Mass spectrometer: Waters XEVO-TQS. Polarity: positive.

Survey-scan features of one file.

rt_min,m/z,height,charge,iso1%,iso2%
5.41,121.814,2.5e6,-,-,-
5.41,183.835,2.4e6,-,-,-
5.41,139.351,2.2e6,-,-,-
5.43,138.647,3.4e6,-,-,-
5.43,129.686,3.0e6,-,-,-
5.43,194.780,2.9e6,-,-,-
5.43,88.787,2.8e6,-,-,-
5.43,130.006,2.3e6,-,-,-
5.45,176.346,3.1e6,-,-,-
5.45,226.526,2.2e6,-,-,-
5.45,176.154,2.0e6,-,-,-
5.46,190.171,3.0e6,-,-,-
5.46,147.992,2.6e6,-,-,-
5.46,288.739,2.1e6,-,-,-
5.48,163.609,3.1e6,-,-,-
5.48,226.590,2.7e6,-,-,-
5.48,147.352,2.7e6,-,-,-
5.48,226.654,2.5e6,-,-,-
5.48,257.121,2.2e6,-,-,-
5.48,121.622,2.1e6,-,-,-
5.50,172.570,2.7e6,-,-,-
5.50,142.615,2.6e6,-,-,-
5.50,138.007,2.3e6,-,-,-
5.51,696.836,3.8e6,-,-,-
5.51,696.644,3.8e6,-,-,-
5.51,696.772,3.6e6,-,-,-
5.51,696.964,3.6e6,-,-,-
5.51,357.033,3.6e6,-,-,-
5.51,697.284,3.1e6,-,-,-
5.51,121.174,2.9e6,-,-,-
5.51,148.312,2.7e6,-,-,-
5.51,133.207,2.1e6,-,-,-
5.51,256.673,2.0e6,-,-,-
5.51,89.107,2.0e6,-,-,-
5.51,137.751,1.9e6,-,-,-
5.53,696.580,3.6e6,-,-,-
5.53,622.654,3.5e6,-,-,-
5.53,175.834,3.1e6,-,-,-
5.53,622.910,2.9e6,-,-,-
5.53,88.979,1.9e6,-,-,-
5.55,623.166,3.7e6,-,-,-
5.55,622.782,3.7e6,-,-,-
5.55,623.102,3.4e6,-,-,-
5.55,623.230,2.9e6,-,-,-
5.55,134.743,2.8e6,-,-,-
5.55,191.579,2.7e6,-,-,-
5.55,147.864,2.5e6,-,-,-
5.55,256.929,2.2e6,-,-,-
5.55,228.638,2.1e6,-,-,-
5.55,124.822,2.0e6,-,-,-
5.56,278.434,3.5e6,-,-,-
5.56,128.086,3.1e6,-,-,-
5.56,121.942,2.7e6,-,-,-
5.56,132.695,2.5e6,-,-,-
5.56,134.807,2.4e6,-,-,-
5.58,175.450,3.5e6,-,-,-
5.58,129.942,3.2e6,-,-,-
5.58,190.235,2.9e6,-,-,-
5.58,127.894,2.7e6,-,-,-
5.58,228.958,1.9e6,-,-,-
5.60,288.675,2.7e6,-,-,-
5.60,219.294,2.6e6,-,-,-
5.60,234.847,2.1e6,-,-,-
5.60,184.027,1.9e6,-,-,-
5.61,149.464,3.3e6,-,-,-
5.61,175.578,2.5e6,-,-,-
5.61,227.358,2.0e6,-,-,-
5.61,207.069,1.8e6,-,-,-
5.63,120.470,3.1e6,-,-,-
5.63,148.120,2.9e6,-,-,-
5.63,206.941,2.4e6,-,-,-
5.63,238.751,2.2e6,-,-,-
5.63,164.441,2.0e6,-,-,-
5.63,288.547,1.8e6,-,-,-
5.65,184.091,2.5e6,-,-,-
5.65,147.544,2.4e6,-,-,-
5.65,139.671,2.4e6,-,-,-
5.65,120.406,2.2e6,-,-,-
5.66,129.878,3.0e6,-,-,-
5.66,142.935,2.9e6,-,-,-
5.66,130.262,2.7e6,-,-,-
5.66,161.369,2.5e6,-,-,-
5.66,127.702,2.1e6,-,-,-
5.66,239.071,1.9e6,-,-,-
5.68,137.687,3.2e6,-,-,-
5.68,192.155,2.8e6,-,-,-
5.68,178.074,2.7e6,-,-,-
5.68,117.013,2.3e6,-,-,-
5.68,142.551,2.3e6,-,-,-
5.68,122.006,2.3e6,-,-,-
5.68,124.950,2.0e6,-,-,-
5.68,132.503,2.0e6,-,-,-
5.70,134.871,3.6e6,-,-,-
5.70,122.070,3.3e6,-,-,-
5.70,132.567,3.1e6,-,-,-
5.70,132.887,2.5e6,-,-,-
5.70,117.141,2.2e6,-,-,-
5.71,120.150,3.4e6,-,-,-
5.71,134.935,3.1e6,-,-,-
5.71,226.526,2.9e6,-,-,-
